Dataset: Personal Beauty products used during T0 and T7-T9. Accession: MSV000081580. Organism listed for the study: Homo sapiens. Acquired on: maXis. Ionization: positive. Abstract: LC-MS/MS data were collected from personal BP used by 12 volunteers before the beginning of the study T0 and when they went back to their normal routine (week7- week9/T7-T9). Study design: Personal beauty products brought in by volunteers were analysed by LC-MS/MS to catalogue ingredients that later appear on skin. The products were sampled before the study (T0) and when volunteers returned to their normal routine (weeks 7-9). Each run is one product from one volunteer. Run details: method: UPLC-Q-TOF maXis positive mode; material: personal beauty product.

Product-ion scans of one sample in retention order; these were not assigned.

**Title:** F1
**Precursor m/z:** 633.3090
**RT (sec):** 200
#m/z	norm. int.
89.063	35
116.984	25
133.086	26
152.064	27
177.106	32
184.168	62
309.216	73
311.209	31
368.176	27
490.823	41
525.341	27
533.342	32
535.815	100
536.300	25
536.822	31
538.293	26
538.804	45
586.752	27

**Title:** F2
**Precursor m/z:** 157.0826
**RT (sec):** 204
#m/z	norm. int.
79.926	6
80.947	19
105.061	29
157.083	100

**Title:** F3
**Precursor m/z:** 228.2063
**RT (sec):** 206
#m/z	norm. int.
135.119	9
150.994	25
153.125	27
154.906	18
155.042	30
165.992	25
183.149	21
184.168	100
185.172	28
193.085	23
194.984	26
195.137	20
204.972	32
210.145	22

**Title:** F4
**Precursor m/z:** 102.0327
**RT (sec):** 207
#m/z	norm. int.
78.902	25
79.017	71
82.947	15
88.002	18
88.022	100
91.025	27
97.024	32
100.027	25
102.033	36

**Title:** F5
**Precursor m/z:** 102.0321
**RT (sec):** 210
#m/z	norm. int.
79.017	96
88.022	100
89.018	35
97.027	44

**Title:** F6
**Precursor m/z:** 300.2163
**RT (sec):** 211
#m/z	norm. int.
88.075	19
146.124	11
181.084	6
187.003	14
194.990	14
196.174	18
202.046	14
234.916	13
239.162	79
240.165	20
251.844	8
256.086	21
263.969	14
276.971	15
283.206	12
298.269	12
298.324	13
300.215	100

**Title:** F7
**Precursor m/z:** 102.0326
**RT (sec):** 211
#m/z	norm. int.
84.967	40
88.022	100
90.470	17
90.521	33
99.524	61

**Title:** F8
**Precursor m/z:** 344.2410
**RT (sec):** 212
#m/z	norm. int.
97.066	12
132.101	26
140.993	13
147.971	17
177.125	16
201.092	12
209.091	13
239.164	39
240.170	33
241.170	17
261.016	14
265.075	11
273.113	11
276.115	13
302.894	12
318.880	14
325.909	20
344.241	100

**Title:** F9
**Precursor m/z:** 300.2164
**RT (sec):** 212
#m/z	norm. int.
87.926	16
105.065	8
109.101	20
131.117	14
151.112	8
170.152	5
185.127	10
193.054	14
201.825	12
205.125	13
218.894	8
239.162	19
257.249	10
278.137	9
281.889	10
300.216	100

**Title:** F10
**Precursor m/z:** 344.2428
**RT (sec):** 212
#m/z	norm. int.
114.089	42
132.102	90
133.103	21
133.121	25
157.088	24
163.075	23
214.176	7
239.163	59
241.192	27
247.247	17
251.135	15
261.253	20
268.126	17
285.136	9
321.124	7
342.255	25
344.242	100

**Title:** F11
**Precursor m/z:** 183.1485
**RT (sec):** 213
#m/z	norm. int.
89.936	28
95.081	51
97.966	32
109.099	55
113.964	50
116.946	45
131.972	73
134.826	63
141.960	100
143.993	41
146.054	41
155.942	14
156.140	93
159.969	79
162.003	37
163.113	48
183.152	74

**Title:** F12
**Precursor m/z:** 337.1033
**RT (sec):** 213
#m/z	norm. int.
105.029	34
133.079	30
139.111	25
177.109	33
194.014	24
230.084	31
230.842	27
255.015	19
255.117	31
261.054	28
272.989	28
302.095	33
306.239	23
312.709	17
317.055	26
319.281	55
334.154	18
337.103	100

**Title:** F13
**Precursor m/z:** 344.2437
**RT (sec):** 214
#m/z	norm. int.
129.049	16
132.101	52
133.110	14
153.127	15
165.117	15
169.103	14
212.072	16
229.048	15
239.160	62
240.177	14
241.896	20
263.092	14
268.244	14
273.883	16
284.144	15
323.366	18
326.229	28
344.245	100

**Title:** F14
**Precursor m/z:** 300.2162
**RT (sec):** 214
#m/z	norm. int.
88.078	34
107.070	26
147.116	25
166.082	22
194.022	28
239.162	20
240.236	19
241.019	9
243.004	12
257.240	33
257.281	16
258.961	13
259.095	28
267.710	14
275.197	9
282.213	27
284.177	22
300.217	100

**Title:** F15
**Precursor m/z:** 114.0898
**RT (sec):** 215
#m/z	norm. int.
79.054	25
96.959	16
112.030	20
114.091	100

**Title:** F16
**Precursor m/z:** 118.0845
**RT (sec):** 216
#m/z	norm. int.
75.040	9
82.074	14
99.045	17
108.014	17
118.085	100

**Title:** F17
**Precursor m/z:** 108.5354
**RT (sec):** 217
#m/z	norm. int.
87.004	100
96.010	76
98.930	56
99.069	57

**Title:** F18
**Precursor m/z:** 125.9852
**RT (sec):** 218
#m/z	norm. int.
79.001	55
106.990	100

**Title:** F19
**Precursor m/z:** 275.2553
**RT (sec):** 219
#m/z	norm. int.
132.097	45
133.107	38
148.099	34
171.140	100
172.139	14
210.895	34
235.053	46
244.053	47
249.986	53
252.963	52
253.029	37
257.246	37
267.024	36
268.947	19

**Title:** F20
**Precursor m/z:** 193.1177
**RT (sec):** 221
#m/z	norm. int.
90.981	28
95.083	28
129.058	22
139.034	22
149.187	32
151.077	39
170.977	22
174.933	23
193.121	100

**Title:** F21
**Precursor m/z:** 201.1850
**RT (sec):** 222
#m/z	norm. int.
123.036	46
128.947	42
130.081	58
146.957	41
156.136	72
157.044	23
157.136	38
157.999	43
177.981	75
179.109	32
183.141	19
183.174	45
201.181	100

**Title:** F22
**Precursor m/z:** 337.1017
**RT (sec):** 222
#m/z	norm. int.
88.081	28
127.071	36
157.083	25
158.029	36
213.010	27
226.058	23
237.051	38
239.127	30
239.235	37
252.927	28
257.140	32
280.196	27
281.155	26
298.880	26
319.105	37
319.278	28
331.220	31
337.104	100

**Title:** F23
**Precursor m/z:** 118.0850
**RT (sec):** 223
#m/z	norm. int.
117.959	27
118.085	100

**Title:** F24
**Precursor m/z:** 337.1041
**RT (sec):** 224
#m/z	norm. int.
151.980	20
176.971	22
214.184	20
218.982	26
234.925	21
253.089	15
273.103	17
274.110	28
275.949	7
293.188	26
295.197	22
295.303	17
309.145	28
319.285	15
320.263	24
323.219	12
337.104	100

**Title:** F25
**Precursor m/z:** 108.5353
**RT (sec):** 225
#m/z	norm. int.
87.002	100
96.011	81
99.023	40

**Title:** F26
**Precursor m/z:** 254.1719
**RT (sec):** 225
#m/z	norm. int.
85.101	24
87.041	16
105.067	36
140.995	18
151.089	22
157.977	24
158.027	8
212.970	14
214.010	18
226.994	16
229.996	23
231.011	15
234.943	6
236.931	5
237.222	22
254.174	100

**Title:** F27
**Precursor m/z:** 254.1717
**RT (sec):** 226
#m/z	norm. int.
75.021	7
121.027	7
139.111	5
147.118	4
156.814	1
202.795	7
206.969	1
212.990	4
219.194	3
219.998	6
234.240	3
236.133	4
239.146	5
254.172	100

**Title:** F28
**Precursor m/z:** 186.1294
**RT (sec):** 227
#m/z	norm. int.
111.077	67
125.060	83
127.091	49
134.966	80
141.090	57
143.993	87
163.116	64
164.120	69
167.008	69
174.090	39
177.162	64
181.124	65
182.126	64
183.098	100
184.098	64
186.132	60

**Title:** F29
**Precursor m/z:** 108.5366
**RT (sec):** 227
#m/z	norm. int.
77.996	23
90.945	15
97.513	39
97.769	4
98.017	24
98.512	100
108.537	18

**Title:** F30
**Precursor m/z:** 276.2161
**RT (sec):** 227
#m/z	norm. int.
129.015	10
132.100	31
150.106	13
157.043	11
171.137	58
171.177	11
172.136	10
203.095	13
205.100	12
214.225	9
230.923	10
232.191	11
233.137	10
237.099	9
243.060	9
249.722	12
259.226	12
276.215	100

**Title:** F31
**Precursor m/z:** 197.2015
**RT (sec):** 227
#m/z	norm. int.
111.860	26
113.987	18
121.029	28
139.036	37
142.015	18
160.025	19
161.959	24
162.061	19
163.084	23
165.094	59
173.964	16
174.095	71
174.124	25
174.928	11
180.050	12
183.101	45
197.201	100

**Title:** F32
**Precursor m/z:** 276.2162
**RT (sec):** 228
#m/z	norm. int.
88.075	6
106.084	6
109.099	6
114.096	6
132.101	37
133.103	7
133.125	5
155.952	7
171.136	79
172.141	15
178.904	5
189.135	6
199.086	6
228.125	6
232.187	11
257.051	5
270.115	6
276.216	100

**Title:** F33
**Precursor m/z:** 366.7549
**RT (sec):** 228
#m/z	norm. int.
106.088	15
160.032	10
162.045	16
171.132	17
183.066	12
201.080	18
214.178	60
219.094	10
232.191	20
251.164	24
254.171	16
254.206	11
260.166	33
270.137	11
288.146	22
289.146	14
306.163	13
366.755	100

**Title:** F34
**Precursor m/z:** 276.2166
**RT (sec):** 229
#m/z	norm. int.
75.951	4
103.092	5
107.069	5
114.092	12
132.049	4
132.099	23
133.104	5
150.045	4
157.046	4
171.138	38
172.140	11
201.184	3
203.092	4
219.054	3
241.754	4
257.175	4
257.281	3
276.217	100

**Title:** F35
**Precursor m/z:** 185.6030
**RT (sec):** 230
#m/z	norm. int.
84.958	42
104.855	27
121.068	32
125.982	36
127.093	28
144.029	23
146.095	7
157.156	30
162.005	26
163.115	100
164.120	31
165.043	45
168.045	49
179.014	32
179.994	10
181.125	64

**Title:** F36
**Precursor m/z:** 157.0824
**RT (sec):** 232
#m/z	norm. int.
102.955	3
114.153	3
136.128	4
139.109	12
157.082	100

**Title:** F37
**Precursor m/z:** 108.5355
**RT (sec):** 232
#m/z	norm. int.
75.874	61
87.006	67
88.021	100
95.030	99

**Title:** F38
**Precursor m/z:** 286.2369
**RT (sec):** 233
#m/z	norm. int.
95.085	25
137.125	47
140.991	35
150.113	100
151.117	39
163.034	35
173.134	30
179.107	39
184.171	57
226.156	41
235.205	14
242.122	30
264.075	27
269.162	21
271.188	45
286.235	50

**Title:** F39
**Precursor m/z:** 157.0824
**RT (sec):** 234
#m/z	norm. int.
97.066	13
117.090	12
121.936	14
139.999	17
157.081	100

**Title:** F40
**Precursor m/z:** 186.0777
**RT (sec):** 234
#m/z	norm. int.
90.945	37
117.068	31
125.986	100
127.090	57
127.109	43
128.112	44
130.085	39
130.121	35
140.001	54
145.104	36
158.007	31
161.975	37
163.112	100
175.077	56
176.023	35
183.858	46
184.081	64
186.077	33

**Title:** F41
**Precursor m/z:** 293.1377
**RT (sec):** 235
#m/z	norm. int.
107.068	33
127.109	68
148.060	40
186.004	50
190.181	40
200.095	66
203.091	43
204.016	31
227.105	31
230.087	83
231.104	33
232.788	33
235.126	43
251.116	34
269.042	30
277.130	60
286.131	74
293.137	100

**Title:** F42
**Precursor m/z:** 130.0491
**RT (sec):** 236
#m/z	norm. int.
88.047	5
130.048	100

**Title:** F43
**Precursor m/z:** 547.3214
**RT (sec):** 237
#m/z	norm. int.
102.063	45
103.039	33
115.976	61
124.081	45
133.085	51
157.081	50
177.110	42
209.094	36
222.136	49
243.156	48
268.120	48
274.164	100
275.171	37
308.075	36
400.995	35
425.052	33
508.980	59
532.331	48

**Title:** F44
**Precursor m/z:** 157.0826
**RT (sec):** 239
#m/z	norm. int.
138.928	21
157.083	100

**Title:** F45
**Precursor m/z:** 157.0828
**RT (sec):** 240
#m/z	norm. int.
97.993	12
115.967	20
124.053	24
125.004	22
126.058	7
135.945	15
157.084	100

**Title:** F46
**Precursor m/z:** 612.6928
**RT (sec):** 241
#m/z	norm. int.
80.054	57
89.059	42
111.068	53
133.079	100
162.119	43
168.130	50
232.136	51
243.150	45
304.842	67
328.159	40
442.479	36
446.792	44
457.228	42
471.255	54
474.290	39
556.886	43
599.699	50
604.319	47

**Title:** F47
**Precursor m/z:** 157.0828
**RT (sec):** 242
#m/z	norm. int.
85.064	17
134.983	17
136.965	10
157.083	100

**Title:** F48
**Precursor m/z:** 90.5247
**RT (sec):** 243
#m/z	norm. int.
80.011	100
88.025	88
88.100	32
88.522	16

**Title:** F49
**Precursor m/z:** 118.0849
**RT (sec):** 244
#m/z	norm. int.
80.141	7
107.515	17
118.086	100

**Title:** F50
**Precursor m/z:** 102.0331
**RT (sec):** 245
#m/z	norm. int.
79.015	40
88.022	100
89.027	22
91.027	18
97.027	22
99.862	8

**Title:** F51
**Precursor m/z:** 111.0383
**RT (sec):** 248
#m/z	norm. int.
82.064	60
86.998	84
91.093	41
96.008	92
109.039	89
111.037	100

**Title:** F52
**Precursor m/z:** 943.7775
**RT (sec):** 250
#m/z	norm. int.
212.198	100
213.199	11
214.205	12
234.194	10
315.264	44
316.281	12
317.258	11
337.245	34
390.252	11
416.196	10
430.232	12
491.369	12
629.516	31
630.524	38
651.497	10
689.446	10
809.945	11
863.131	10

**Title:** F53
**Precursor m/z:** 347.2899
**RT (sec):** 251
#m/z	norm. int.
101.061	21
158.027	12
199.168	16
201.111	15
203.070	20
217.983	12
219.170	18
235.084	10
236.167	16
242.211	100
243.212	15
253.260	11
254.067	14
261.922	12
321.060	11
327.145	17
328.199	12
347.290	36

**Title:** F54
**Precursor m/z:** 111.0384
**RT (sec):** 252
#m/z	norm. int.
87.003	100
96.014	71

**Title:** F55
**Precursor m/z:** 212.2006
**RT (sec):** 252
#m/z	norm. int.
109.099	30
149.061	28
150.128	23
176.969	22
212.199	100

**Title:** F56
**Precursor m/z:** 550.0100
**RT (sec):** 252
#m/z	norm. int.
87.058	36
95.007	40
115.960	37
125.036	49
236.962	32
291.099	36
295.118	33
312.888	34
337.239	40
341.921	32
342.969	34
468.170	36
487.846	44
519.017	47
521.021	34
526.485	37
526.986	100
528.014	49

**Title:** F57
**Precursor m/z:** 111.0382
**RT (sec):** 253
#m/z	norm. int.
87.003	65
88.020	41
96.010	12
97.031	43
99.013	100
99.132	6
99.953	25
102.047	35
106.033	50

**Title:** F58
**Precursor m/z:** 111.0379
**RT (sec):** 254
#m/z	norm. int.
77.997	48
79.016	90
87.000	100
97.031	69
97.997	63
99.011	81
99.041	18
107.020	37
108.016	53

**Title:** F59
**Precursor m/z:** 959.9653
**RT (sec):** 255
#m/z	norm. int.
125.038	32
402.984	35
466.782	24
472.218	35
472.966	24
594.085	43
670.875	27
680.824	32
756.694	28
780.853	25
793.783	28
810.024	43
849.767	25
933.991	35
942.840	23
958.403	24
959.966	100
959.973	59

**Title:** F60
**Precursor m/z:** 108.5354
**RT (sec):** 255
#m/z	norm. int.
98.511	100
99.069	15

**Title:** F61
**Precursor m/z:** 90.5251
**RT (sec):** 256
#m/z	norm. int.
79.652	9
79.910	20
81.341	15
88.022	100

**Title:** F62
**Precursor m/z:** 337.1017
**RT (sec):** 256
#m/z	norm. int.
132.985	5
151.097	26
157.049	9
186.906	17
233.097	20
251.085	15
251.160	16
278.936	19
295.170	21
295.956	24
315.143	13
319.289	38
332.155	17
335.041	22
337.104	100

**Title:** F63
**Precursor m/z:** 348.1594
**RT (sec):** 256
#m/z	norm. int.
137.130	33
143.845	37
148.058	34
151.094	38
181.952	23
212.072	27
243.206	40
253.947	16
261.938	32
269.205	37
288.939	21
288.969	14
309.151	35
319.182	13
327.173	38
331.177	36
333.302	26
348.164	100

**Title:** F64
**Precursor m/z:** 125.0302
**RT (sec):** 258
#m/z	norm. int.
98.867	82
111.033	100
125.033	90

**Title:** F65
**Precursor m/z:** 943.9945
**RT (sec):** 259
#m/z	norm. int.
130.871	15
498.805	14
533.740	23
545.015	13
545.711	18
547.729	20
551.135	13
565.131	24
587.128	10
638.224	9
647.777	15
695.473	13
729.587	8
739.133	14
743.810	11
798.203	15
836.243	18
944.000	100

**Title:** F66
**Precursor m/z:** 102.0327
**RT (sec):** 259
#m/z	norm. int.
79.015	27
88.024	100
89.456	16
90.524	29
99.532	29

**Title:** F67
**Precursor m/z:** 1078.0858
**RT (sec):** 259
#m/z	norm. int.
156.158	16
157.082	100
159.103	19
281.205	28
300.912	17
361.198	22
417.796	17
520.277	22
605.825	19
621.163	17
633.056	16
652.689	18
764.743	17
832.012	20
832.367	20
870.975	16
875.870	18
944.008	21

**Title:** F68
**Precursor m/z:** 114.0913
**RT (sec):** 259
#m/z	norm. int.
85.086	38
114.090	100

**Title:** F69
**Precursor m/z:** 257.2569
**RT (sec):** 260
#m/z	norm. int.
125.109	15
133.082	19
137.899	6
191.170	21
198.182	11
212.202	100
212.239	4
213.204	34
214.994	16
224.209	9
231.014	12
239.201	12
242.221	14
253.845	19
257.255	97

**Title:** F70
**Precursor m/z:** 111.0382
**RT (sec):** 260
#m/z	norm. int.
87.003	98
99.013	100
106.031	93
108.016	22

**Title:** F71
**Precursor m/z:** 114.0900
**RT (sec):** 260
#m/z	norm. int.
81.488	15
83.037	12
107.936	7
114.091	100

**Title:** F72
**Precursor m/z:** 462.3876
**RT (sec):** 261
#m/z	norm. int.
114.091	11
126.022	8
131.107	7
132.101	38
133.105	17
209.080	9
245.116	8
254.153	9
269.100	7
287.112	15
305.127	8
344.883	7
355.066	7
357.311	29
358.318	10
358.362	7
381.116	6
462.388	100

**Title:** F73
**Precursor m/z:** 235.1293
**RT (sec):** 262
#m/z	norm. int.
113.057	99
169.947	57
173.123	100
181.081	51

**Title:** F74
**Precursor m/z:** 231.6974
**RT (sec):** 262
#m/z	norm. int.
88.079	39
106.084	78
107.086	32
132.099	100
133.105	34
150.931	37
152.042	48
152.854	51
153.125	30
154.130	61
169.085	39
171.099	41
189.176	41
195.150	48
209.065	39
213.145	35
214.155	29
230.169	28
